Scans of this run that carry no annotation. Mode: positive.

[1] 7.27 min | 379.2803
95.087 (8), 105.075 (5), 107.089 (12), 109.083 (4), 111.080 (4), 121.103 (6), 132.094 (5), 145.111 (6), 147.116 (7), 149.134 (4), 151.077 (5), 155.013 (4), 157.056 (5), 157.109 (6), 159.114 (6), 161.113 (5), 165.131 (6), 171.110 (5), 183.120 (6), 184.079 (10), 186.141 (5), 187.145 (6), 197.133 (6), 199.155 (5), 237.149 (6), 269.225 (5), 291.145 (5), 320.295 (5), 333.179 (6), 333.236 (7), 339.085 (7), 340.226 (4), 341.255 (5), 377.203 (15), 377.267 (100), 379.276 (83)

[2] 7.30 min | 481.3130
95.092 (8), 104.111 (17), 109.107 (10), 110.106 (7), 121.106 (7), 125.091 (9), 135.080 (16), 140.072 (6), 143.090 (8), 145.105 (9), 161.073 (7), 171.078 (9), 183.120 (7), 184.073 (30), 189.112 (7), 193.193 (6), 197.084 (6), 213.098 (7), 215.175 (7), 217.092 (6), 225.119 (8), 227.136 (6), 251.094 (6), 305.233 (6), 311.235 (8), 313.266 (7), 333.234 (15), 335.267 (7), 353.225 (7), 417.341 (6), 439.332 (6), 478.320 (7), 479.259 (13), 479.307 (21), 479.344 (25), 481.309 (100)

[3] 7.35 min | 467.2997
97.107 (7), 107.082 (7), 109.105 (4), 119.084 (10), 121.108 (8), 123.084 (4), 137.136 (4), 141.132 (6), 169.057 (5), 171.073 (6), 173.102 (5), 183.065 (13), 184.077 (17), 185.127 (4), 194.080 (5), 195.102 (5), 199.114 (8), 202.117 (6), 239.093 (8), 247.165 (5), 261.144 (5), 285.248 (5), 286.238 (8), 313.271 (8), 314.274 (5), 321.216 (5), 335.261 (5), 345.230 (5), 373.273 (6), 411.151 (5), 411.329 (4), 449.330 (5), 465.197 (5), 465.318 (19), 465.401 (6), 467.296 (100)

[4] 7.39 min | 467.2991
104.117 (10), 107.093 (9), 111.044 (13), 113.064 (7), 115.047 (9), 119.085 (7), 121.100 (6), 125.103 (7), 131.082 (6), 133.107 (11), 137.070 (7), 137.114 (9), 143.061 (6), 145.103 (7), 149.131 (8), 157.099 (7), 163.111 (9), 171.057 (11), 173.137 (9), 183.064 (14), 184.080 (35), 185.087 (6), 185.125 (7), 203.182 (7), 209.109 (6), 211.005 (7), 219.213 (11), 237.136 (6), 239.180 (7), 257.214 (7), 266.193 (8), 285.244 (8), 339.285 (7), 464.340 (17), 465.311 (53), 467.303 (100)

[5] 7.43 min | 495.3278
104.110 (6), 120.045 (7), 137.062 (4), 140.067 (5), 143.072 (5), 151.083 (5), 159.143 (5), 162.062 (5), 165.055 (8), 169.048 (5), 179.102 (4), 181.057 (5), 183.060 (7), 184.076 (73), 185.076 (11), 197.088 (5), 199.112 (6), 201.115 (5), 213.114 (4), 236.148 (4), 283.248 (5), 293.180 (6), 307.185 (7), 311.181 (5), 311.256 (8), 314.283 (5), 335.205 (5), 341.299 (5), 342.302 (5), 347.250 (16), 415.327 (5), 453.334 (6), 462.335 (5), 493.259 (13), 493.314 (38), 495.329 (100)

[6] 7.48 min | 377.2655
107.088 (11), 109.074 (6), 109.113 (9), 110.076 (5), 117.071 (7), 119.089 (6), 127.040 (6), 129.005 (6), 129.017 (8), 135.119 (8), 137.135 (6), 147.130 (8), 159.073 (6), 161.111 (6), 163.151 (9), 177.082 (7), 180.128 (7), 183.166 (7), 185.138 (8), 189.150 (5), 202.095 (7), 219.148 (6), 221.193 (5), 229.158 (7), 257.083 (6), 271.213 (7), 287.233 (6), 313.198 (5), 330.228 (6), 337.240 (6), 347.249 (7), 375.121 (8), 375.252 (12), 377.266 (100)

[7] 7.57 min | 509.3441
95.078 (5), 104.112 (23), 109.104 (4), 125.006 (6), 140.071 (4), 145.103 (4), 149.096 (4), 151.076 (6), 151.116 (5), 155.095 (5), 163.145 (4), 183.053 (5), 184.074 (40), 185.135 (4), 197.080 (17), 211.100 (8), 213.050 (4), 227.138 (4), 228.233 (8), 246.246 (6), 255.122 (5), 256.264 (13), 269.187 (4), 283.260 (16), 309.247 (4), 311.257 (4), 313.273 (12), 331.228 (4), 337.275 (4), 354.169 (4), 355.274 (4), 479.336 (4), 491.345 (4), 506.353 (7), 507.325 (77), 509.345 (100)

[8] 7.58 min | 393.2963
95.084 (1), 135.124 (1), 137.060 (1), 149.036 (1), 153.122 (1), 157.105 (1), 161.106 (1), 171.087 (1), 181.107 (1), 184.050 (1), 184.077 (4), 193.157 (1), 201.174 (1), 203.154 (1), 225.134 (1), 227.156 (1), 237.137 (1), 264.274 (1), 273.176 (1), 278.099 (1), 310.156 (1), 310.275 (1), 319.234 (1), 322.344 (1), 347.206 (1), 361.265 (1), 361.295 (1), 391.212 (1), 391.285 (4), 393.296 (100)

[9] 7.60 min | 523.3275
95.089 (10), 104.110 (10), 107.086 (7), 109.101 (8), 121.103 (9), 125.006 (6), 133.100 (7), 135.123 (7), 151.076 (7), 153.097 (8), 167.113 (7), 184.075 (82), 209.030 (6), 209.079 (67), 210.078 (10), 211.060 (16), 211.095 (48), 212.101 (9), 213.068 (6), 225.114 (9), 227.084 (5), 242.134 (7), 245.143 (7), 255.125 (7), 265.061 (6), 265.104 (18), 267.124 (8), 313.277 (38), 314.289 (8), 335.242 (10), 353.280 (5), 377.280 (10), 506.386 (6), 520.346 (10), 520.411 (7), 521.344 (100)

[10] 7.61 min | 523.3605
95.088 (12), 104.110 (13), 109.105 (11), 147.119 (5), 154.026 (5), 166.052 (11), 184.075 (55), 185.075 (5), 193.084 (7), 197.083 (5), 201.099 (5), 209.080 (27), 210.088 (11), 211.093 (44), 212.096 (5), 227.082 (7), 241.108 (8), 241.161 (5), 245.188 (5), 245.223 (5), 265.150 (4), 267.061 (5), 267.122 (5), 311.253 (10), 313.273 (20), 314.256 (7), 341.309 (7), 347.255 (5), 459.325 (5), 477.321 (5), 477.346 (5), 506.366 (5), 520.298 (5), 520.344 (8), 521.345 (71), 523.357 (100)

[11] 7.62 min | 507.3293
97.105 (3), 104.108 (14), 121.103 (4), 122.105 (3), 124.988 (3), 125.003 (7), 139.117 (4), 153.060 (5), 155.066 (3), 158.099 (3), 171.060 (3), 179.075 (4), 184.074 (24), 197.079 (12), 205.087 (3), 211.058 (4), 212.064 (5), 220.095 (4), 227.095 (5), 231.125 (5), 239.139 (3), 253.095 (6), 277.208 (4), 307.221 (9), 311.254 (4), 313.285 (3), 327.296 (3), 333.238 (3), 347.294 (3), 359.249 (4), 361.257 (5), 475.246 (4), 504.334 (4), 505.261 (6), 505.340 (43), 507.335 (100)

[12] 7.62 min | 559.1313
95.089 (8), 97.102 (8), 121.054 (7), 135.086 (11), 140.073 (8), 145.097 (9), 149.136 (7), 153.100 (9), 159.129 (8), 163.061 (8), 173.073 (7), 184.075 (8), 191.109 (10), 203.173 (7), 207.097 (8), 225.054 (14), 227.130 (13), 245.142 (12), 251.194 (7), 265.103 (9), 267.119 (7), 275.137 (8), 279.116 (11), 281.130 (8), 285.242 (8), 293.126 (7), 301.052 (8), 313.262 (36), 314.282 (14), 333.237 (8), 527.372 (7), 539.396 (9), 556.364 (9), 556.410 (11), 557.366 (29), 559.125 (100)

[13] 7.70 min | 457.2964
95.088 (4), 101.066 (3), 107.087 (5), 109.064 (2), 109.109 (4), 123.117 (2), 133.107 (4), 137.134 (3), 149.135 (3), 184.080 (4), 191.182 (2), 203.182 (2), 235.148 (2), 237.152 (2), 265.178 (3), 311.270 (2), 313.276 (10), 318.242 (2), 319.259 (100), 320.194 (2), 320.257 (12), 321.251 (3), 335.252 (4), 363.285 (9), 363.328 (2), 364.267 (3), 387.322 (2), 437.282 (3), 441.330 (2), 442.313 (2), 455.318 (7), 455.352 (7), 457.292 (34)

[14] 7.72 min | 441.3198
95.089 (8), 99.083 (5), 101.064 (100), 102.068 (7), 109.101 (17), 117.047 (6), 119.092 (7), 129.057 (36), 131.060 (5), 142.089 (6), 147.123 (5), 161.100 (5), 171.071 (6), 201.131 (5), 201.168 (7), 207.110 (5), 208.219 (5), 221.204 (5), 227.175 (6), 249.164 (5), 276.025 (5), 282.152 (5), 353.116 (4), 380.282 (4), 423.281 (5), 439.265 (8), 439.312 (12), 441.320 (35)

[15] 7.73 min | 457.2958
101.061 (4), 107.091 (4), 109.106 (3), 115.040 (3), 115.080 (4), 119.088 (2), 123.121 (7), 130.090 (3), 135.120 (4), 139.116 (3), 140.073 (4), 159.117 (4), 184.075 (4), 185.108 (3), 189.085 (3), 207.134 (2), 219.110 (2), 251.175 (3), 313.273 (9), 319.140 (3), 319.259 (100), 320.214 (3), 320.261 (22), 321.255 (3), 335.258 (3), 345.203 (2), 363.282 (10), 387.283 (2), 388.376 (3), 394.346 (3), 441.336 (3), 455.214 (3), 455.272 (5), 455.308 (8), 455.350 (8), 457.294 (43)

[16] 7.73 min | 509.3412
104.109 (5), 107.091 (2), 109.103 (2), 117.065 (2), 119.090 (2), 123.081 (3), 123.114 (2), 124.992 (2), 125.101 (2), 147.118 (3), 151.075 (2), 161.137 (2), 167.076 (2), 171.083 (2), 171.121 (2), 179.110 (2), 184.073 (8), 189.115 (3), 197.079 (17), 199.053 (2), 211.100 (2), 212.101 (2), 226.115 (2), 239.135 (2), 256.268 (3), 265.262 (2), 311.262 (2), 313.280 (4), 314.285 (2), 339.299 (2), 361.271 (2), 506.315 (2), 506.341 (3), 507.228 (3), 507.326 (20), 509.346 (100)

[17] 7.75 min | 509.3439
95.087 (3), 97.109 (7), 104.115 (3), 107.078 (3), 109.105 (5), 121.066 (6), 122.112 (3), 123.079 (3), 124.999 (3), 125.060 (3), 125.099 (7), 133.103 (4), 135.085 (3), 153.131 (3), 167.078 (3), 169.040 (3), 169.102 (3), 181.157 (4), 183.065 (3), 184.072 (13), 189.116 (4), 197.078 (18), 199.101 (4), 203.100 (3), 211.085 (3), 225.110 (5), 226.112 (3), 283.262 (3), 310.257 (3), 313.273 (9), 339.290 (6), 341.280 (3), 361.270 (3), 506.364 (5), 507.333 (24), 509.341 (100)

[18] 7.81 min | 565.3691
107.089 (5), 109.108 (4), 131.093 (2), 135.088 (2), 157.102 (2), 179.095 (2), 181.060 (2), 184.071 (5), 210.054 (3), 221.114 (2), 223.140 (3), 225.079 (3), 227.085 (3), 235.139 (3), 251.084 (3), 252.091 (3), 253.100 (11), 253.138 (3), 254.111 (4), 255.122 (8), 257.237 (2), 281.137 (3), 283.155 (4), 286.237 (2), 308.119 (2), 311.257 (3), 313.273 (4), 339.291 (3), 341.311 (2), 521.350 (3), 547.368 (2), 562.323 (2), 562.378 (4), 563.291 (6), 563.360 (31), 565.372 (100)

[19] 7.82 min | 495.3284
95.090 (2), 96.090 (1), 97.104 (2), 107.086 (2), 115.075 (1), 121.104 (2), 123.083 (2), 129.063 (1), 139.111 (3), 145.098 (1), 153.050 (2), 171.088 (1), 182.085 (1), 183.031 (3), 183.065 (22), 184.074 (16), 185.080 (1), 187.151 (1), 199.068 (1), 201.166 (1), 211.151 (1), 239.091 (4), 239.231 (2), 257.250 (1), 265.257 (1), 276.265 (1), 285.240 (1), 311.257 (3), 313.231 (3), 313.274 (10), 314.276 (2), 335.237 (1), 415.321 (1), 492.334 (2), 493.347 (13), 495.326 (100)

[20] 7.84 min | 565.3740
123.048 (2), 149.142 (2), 165.090 (3), 167.153 (2), 181.085 (2), 184.076 (3), 189.128 (3), 191.009 (2), 195.070 (2), 208.092 (2), 219.056 (2), 225.117 (3), 227.055 (2), 227.092 (3), 227.154 (2), 235.130 (2), 251.088 (4), 253.074 (3), 253.103 (13), 254.094 (2), 255.126 (5), 267.120 (2), 269.100 (2), 270.134 (2), 283.144 (2), 309.130 (2), 310.156 (2), 311.243 (2), 313.270 (6), 339.293 (2), 342.296 (2), 562.363 (2), 562.396 (3), 563.297 (5), 563.369 (25), 565.371 (100)

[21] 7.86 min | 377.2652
95.095 (5), 98.973 (5), 117.076 (5), 121.096 (6), 135.123 (6), 147.085 (8), 147.118 (4), 149.025 (22), 151.151 (5), 167.030 (5), 177.140 (5), 180.095 (4), 189.179 (6), 203.141 (5), 263.081 (5), 266.307 (4), 289.241 (4), 295.153 (5), 315.179 (4), 319.282 (6), 375.258 (10), 375.291 (9), 377.265 (100)

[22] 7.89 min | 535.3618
95.092 (2), 97.035 (2), 97.099 (2), 111.084 (3), 133.105 (2), 151.081 (1), 175.117 (2), 197.082 (3), 207.062 (2), 209.080 (2), 218.135 (2), 219.213 (4), 225.075 (2), 225.111 (23), 226.123 (2), 227.088 (2), 237.221 (2), 239.090 (3), 241.110 (2), 255.132 (1), 269.135 (2), 279.130 (1), 281.134 (4), 282.141 (1), 305.245 (2), 311.258 (5), 313.274 (3), 316.137 (2), 431.312 (2), 445.337 (1), 447.279 (1), 459.356 (2), 505.358 (2), 533.273 (2), 533.337 (8), 535.358 (100)

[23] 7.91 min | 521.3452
97.104 (3), 104.106 (5), 109.104 (3), 114.129 (3), 119.092 (3), 121.101 (3), 125.008 (3), 135.124 (4), 151.085 (3), 153.053 (4), 162.054 (3), 167.057 (3), 173.094 (3), 182.079 (3), 183.065 (15), 184.042 (2), 184.077 (30), 185.076 (4), 193.070 (3), 211.142 (3), 212.148 (4), 225.107 (4), 231.121 (2), 237.120 (6), 239.127 (4), 254.146 (3), 313.285 (2), 325.201 (3), 339.282 (4), 340.289 (4), 446.342 (3), 449.285 (3), 517.385 (3), 518.348 (3), 519.366 (29), 521.341 (100)

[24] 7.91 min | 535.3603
109.107 (3), 117.074 (2), 131.087 (2), 135.067 (2), 147.120 (3), 157.062 (2), 161.118 (3), 171.126 (2), 177.064 (4), 179.078 (3), 184.072 (8), 185.085 (2), 197.059 (2), 197.083 (4), 199.130 (2), 214.047 (2), 223.132 (2), 225.110 (17), 226.106 (2), 227.179 (2), 239.080 (3), 241.108 (7), 250.112 (2), 264.270 (2), 265.087 (2), 269.108 (2), 269.143 (6), 281.141 (3), 311.254 (6), 320.366 (2), 331.178 (2), 363.292 (3), 532.373 (3), 533.341 (16), 533.380 (13), 535.361 (100)

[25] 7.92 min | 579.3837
121.069 (3), 121.108 (3), 135.120 (2), 137.098 (4), 141.133 (2), 151.152 (2), 160.099 (2), 179.112 (2), 184.072 (10), 207.107 (3), 222.040 (3), 225.116 (2), 235.077 (3), 241.103 (3), 265.106 (10), 266.110 (2), 267.122 (19), 267.167 (3), 268.122 (3), 269.135 (4), 271.124 (4), 279.229 (2), 280.113 (3), 283.109 (3), 285.248 (3), 295.153 (7), 311.261 (8), 313.276 (12), 314.283 (3), 323.143 (5), 339.282 (3), 576.335 (3), 576.393 (4), 577.274 (3), 577.374 (30), 579.387 (100)

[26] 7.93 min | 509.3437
104.112 (1), 107.090 (1), 109.103 (1), 121.102 (1), 125.062 (1), 135.121 (1), 153.059 (1), 153.128 (1), 167.068 (1), 175.098 (1), 184.075 (2), 195.097 (2), 196.108 (1), 197.080 (16), 199.095 (1), 213.083 (2), 225.112 (1), 231.119 (1), 239.241 (1), 251.122 (1), 253.058 (1), 253.104 (3), 254.107 (1), 255.170 (1), 257.241 (1), 283.256 (1), 313.214 (1), 313.270 (6), 314.248 (1), 314.281 (1), 363.272 (1), 436.358 (1), 479.313 (1), 491.342 (1), 507.336 (6), 509.342 (100)

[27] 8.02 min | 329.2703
95.090 (8), 100.081 (6), 125.002 (7), 179.109 (6), 184.076 (100), 185.083 (11), 203.066 (6), 264.270 (55), 265.271 (20), 285.273 (5), 287.126 (7), 326.346 (15), 327.071 (8), 327.180 (5), 327.258 (5), 327.342 (36)

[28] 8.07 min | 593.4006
175.106 (4), 184.080 (6), 195.061 (5), 195.146 (3), 219.176 (5), 225.100 (3), 237.109 (3), 237.197 (3), 255.118 (6), 263.162 (3), 265.116 (3), 267.113 (7), 279.125 (8), 281.138 (19), 283.150 (4), 297.157 (4), 299.119 (3), 299.142 (5), 299.254 (5), 309.198 (4), 311.198 (3), 313.284 (4), 336.165 (3), 337.162 (5), 338.168 (4), 342.309 (3), 407.287 (4), 434.327 (3), 465.361 (3), 523.325 (3), 523.367 (4), 524.312 (5), 590.415 (4), 591.289 (4), 591.376 (52), 593.406 (100)

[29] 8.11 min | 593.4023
104.098 (2), 119.091 (2), 123.120 (2), 167.053 (3), 184.073 (3), 221.079 (2), 239.095 (2), 251.109 (3), 253.112 (3), 255.120 (9), 263.126 (3), 263.158 (2), 267.112 (4), 279.121 (5), 281.139 (13), 281.174 (2), 282.170 (2), 283.121 (3), 283.154 (4), 285.239 (3), 295.149 (3), 300.122 (2), 303.003 (2), 309.165 (4), 313.264 (3), 337.154 (4), 340.291 (2), 355.069 (5), 357.063 (3), 367.205 (3), 418.967 (3), 523.354 (3), 590.440 (5), 591.250 (5), 591.389 (36), 593.402 (100)

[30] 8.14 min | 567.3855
97.112 (2), 116.076 (2), 142.121 (1), 163.038 (2), 167.107 (2), 179.079 (1), 182.075 (2), 183.067 (2), 209.062 (2), 209.084 (4), 213.159 (1), 241.102 (2), 253.132 (4), 255.120 (18), 256.132 (1), 267.206 (1), 283.261 (3), 284.300 (3), 304.062 (1), 310.160 (1), 311.139 (3), 311.287 (2), 312.316 (2), 313.267 (3), 322.271 (2), 339.319 (1), 342.311 (2), 362.285 (2), 491.308 (2), 521.361 (2), 535.420 (2), 564.362 (2), 564.393 (2), 565.259 (2), 565.400 (32), 567.384 (100)

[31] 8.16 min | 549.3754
133.105 (4), 141.088 (2), 159.122 (3), 183.118 (2), 184.076 (4), 185.104 (2), 209.078 (3), 209.110 (4), 211.094 (16), 212.090 (2), 213.110 (2), 226.165 (2), 253.110 (2), 253.196 (2), 255.086 (4), 255.120 (8), 267.096 (3), 267.133 (3), 268.089 (3), 269.139 (3), 281.137 (2), 283.152 (4), 287.196 (2), 301.137 (3), 341.310 (3), 381.307 (2), 398.319 (4), 413.256 (2), 415.324 (7), 433.326 (5), 475.312 (2), 546.352 (3), 547.255 (2), 547.293 (3), 547.371 (10), 549.376 (100)

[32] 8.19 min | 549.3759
99.085 (3), 123.082 (3), 123.118 (3), 147.122 (4), 159.127 (3), 164.044 (3), 177.120 (3), 184.075 (6), 195.069 (3), 211.094 (15), 212.074 (3), 213.081 (3), 223.085 (3), 242.083 (3), 253.098 (4), 255.091 (4), 255.122 (17), 257.222 (4), 267.119 (3), 269.126 (3), 281.214 (4), 283.136 (4), 283.159 (3), 349.270 (3), 367.149 (3), 367.308 (4), 397.315 (5), 403.328 (3), 413.260 (3), 415.299 (7), 416.248 (3), 416.309 (4), 453.301 (3), 547.311 (7), 547.360 (29), 549.375 (100)

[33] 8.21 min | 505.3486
104.973 (2), 125.136 (2), 135.117 (3), 149.026 (3), 184.071 (3), 197.082 (4), 211.095 (100), 212.097 (5), 212.145 (3), 213.099 (2), 223.135 (2), 225.111 (9), 226.109 (2), 239.127 (8), 429.363 (2), 503.354 (7)

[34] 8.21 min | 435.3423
95.090 (6), 105.069 (5), 109.071 (5), 124.104 (6), 149.098 (5), 169.103 (8), 184.078 (10), 189.132 (6), 221.023 (5), 234.158 (6), 247.233 (6), 263.170 (6), 383.331 (5), 403.314 (10), 433.282 (10), 433.326 (7), 435.343 (100)

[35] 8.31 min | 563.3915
109.099 (5), 121.104 (6), 125.099 (4), 135.121 (4), 145.054 (4), 149.137 (7), 152.084 (4), 165.127 (5), 171.084 (4), 177.053 (4), 184.072 (10), 197.079 (4), 199.115 (4), 223.071 (3), 225.109 (24), 226.116 (8), 233.109 (3), 239.132 (4), 256.074 (3), 269.138 (16), 269.183 (3), 270.130 (7), 271.257 (5), 281.139 (12), 283.145 (3), 291.219 (3), 309.169 (3), 339.266 (4), 354.125 (3), 413.261 (13), 414.258 (6), 560.364 (4), 561.227 (4), 561.338 (14), 561.404 (21), 563.392 (100)

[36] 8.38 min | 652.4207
130.090 (6), 135.054 (6), 135.122 (6), 171.113 (8), 184.073 (9), 228.149 (6), 245.227 (6), 277.187 (8), 309.139 (7), 311.186 (6), 313.284 (10), 314.275 (11), 321.204 (10), 323.219 (11), 327.212 (6), 337.223 (10), 337.259 (7), 339.177 (8), 339.294 (9), 351.169 (7), 477.349 (10), 493.346 (6), 507.353 (6), 595.369 (12), 615.457 (8), 619.426 (7), 633.491 (7), 635.419 (6), 638.482 (6), 649.392 (37), 649.473 (100), 650.274 (6), 650.348 (12), 650.471 (69), 650.502 (73), 652.424 (87)

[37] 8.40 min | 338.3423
95.089 (7), 97.078 (5), 97.109 (8), 103.079 (7), 107.082 (9), 109.098 (9), 111.068 (12), 113.095 (5), 121.103 (7), 125.003 (6), 142.161 (5), 149.136 (11), 184.073 (100), 185.071 (8), 191.186 (9), 195.179 (6), 209.142 (5), 209.190 (7), 228.223 (6), 238.081 (5), 264.167 (5), 264.266 (49), 265.282 (16), 284.262 (8), 284.297 (14), 296.080 (6), 310.883 (5)

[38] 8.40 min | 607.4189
109.035 (3), 109.108 (7), 135.118 (4), 137.048 (4), 141.061 (3), 148.128 (3), 157.101 (5), 184.065 (6), 185.133 (3), 195.069 (3), 199.090 (4), 215.089 (3), 217.100 (3), 249.100 (3), 255.115 (3), 257.251 (3), 261.201 (3), 267.122 (10), 269.124 (3), 279.225 (3), 283.115 (4), 287.146 (4), 295.152 (22), 296.162 (6), 297.171 (9), 299.148 (3), 313.276 (22), 335.265 (5), 341.313 (4), 351.213 (3), 353.170 (3), 383.300 (3), 539.279 (3), 604.411 (5), 605.425 (21), 607.414 (100)

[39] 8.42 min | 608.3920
95.089 (15), 107.089 (20), 109.104 (22), 121.097 (17), 135.113 (21), 143.074 (16), 163.146 (20), 173.130 (24), 215.095 (16), 243.212 (16), 249.112 (21), 259.210 (17), 261.214 (30), 267.068 (15), 267.120 (22), 268.129 (17), 279.231 (40), 283.150 (22), 295.152 (80), 297.171 (68), 311.143 (22), 311.182 (15), 311.267 (24), 313.273 (85), 323.224 (15), 335.237 (21), 335.258 (24), 339.282 (16), 341.302 (21), 353.264 (30), 551.379 (19), 591.404 (19), 591.489 (22), 605.423 (100), 606.343 (18), 606.440 (66)

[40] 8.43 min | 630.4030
161.131 (29), 167.076 (31), 173.116 (20), 177.088 (20), 179.070 (21), 184.065 (25), 185.132 (20), 217.200 (21), 219.174 (20), 231.157 (25), 295.149 (66), 311.257 (28), 313.267 (54), 317.101 (22), 317.251 (23), 321.168 (75), 331.184 (37), 335.139 (21), 335.263 (23), 337.197 (34), 337.278 (27), 339.292 (24), 367.203 (26), 377.196 (40), 383.318 (27), 437.325 (29), 503.379 (24), 531.416 (22), 609.466 (23), 611.466 (27), 627.375 (37), 627.410 (71), 628.346 (24), 628.388 (34), 628.438 (49), 630.394 (100)

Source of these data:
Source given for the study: animalia
MS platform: maXis
Preparation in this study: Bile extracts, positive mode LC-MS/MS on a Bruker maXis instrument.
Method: positive mode LC-MS/MS, maXis
Material: bile
Title: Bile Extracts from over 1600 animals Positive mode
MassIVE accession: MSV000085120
